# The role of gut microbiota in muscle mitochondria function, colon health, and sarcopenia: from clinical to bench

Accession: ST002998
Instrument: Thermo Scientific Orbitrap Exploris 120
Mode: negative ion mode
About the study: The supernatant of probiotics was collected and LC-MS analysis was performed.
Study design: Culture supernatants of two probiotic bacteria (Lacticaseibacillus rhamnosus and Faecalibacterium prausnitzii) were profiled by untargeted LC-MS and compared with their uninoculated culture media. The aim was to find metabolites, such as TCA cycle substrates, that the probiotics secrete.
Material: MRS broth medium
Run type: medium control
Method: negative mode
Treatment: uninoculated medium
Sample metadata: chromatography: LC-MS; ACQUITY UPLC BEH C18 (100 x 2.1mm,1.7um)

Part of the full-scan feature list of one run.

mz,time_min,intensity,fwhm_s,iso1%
217.0,0.23,4.0e6,3,8
201.0,0.23,3.0e6,4,-
203.0,0.23,2.0e6,3,-
187.0,0.24,2.2e7,3,7
265.1,0.24,8.5e6,2,12
293.2,0.24,3.4e6,3,16
325.2,0.26,6.3e7,3,20
311.2,0.26,5.8e7,2,18
339.2,0.26,4.5e7,3,21
297.2,0.27,2.1e7,3,17
309.0,0.27,2.0e6,3,-
165.0,0.28,4.0e6,2,-
189.1,0.29,1.3e7,3,9
127.0,0.29,1.2e7,3,6
223.0,0.29,3.7e6,3,-
180.0,0.29,1.9e6,5,-
158.1,0.30,3.3e7,3,12
239.1,0.30,8.2e6,3,15
242.2,0.30,5.2e6,4,10
417.3,0.30,3.8e6,3,23
389.3,0.30,3.1e6,2,24
194.0,0.31,6.8e6,3,-
83.0,0.31,3.8e6,3,-
182.0,0.31,3.1e6,3,-
111.0,0.32,3.8e7,3,-
121.0,0.32,8.8e6,2,8
231.1,0.32,7.7e6,3,-
137.0,0.32,4.0e6,3,-
278.1,0.32,2.8e6,3,17
244.1,0.32,2.6e6,2,13
237.1,0.32,2.5e6,3,-
248.1,0.32,2.0e6,3,-
281.2,0.33,1.5e8,3,19
255.2,0.33,2.5e7,3,16
279.2,0.33,1.2e7,3,16
253.2,0.33,1.0e7,3,19
228.1,0.33,4.6e6,3,11
157.1,0.33,4.4e6,3,-
227.2,0.33,4.4e6,3,-
293.2,0.33,3.9e6,3,19
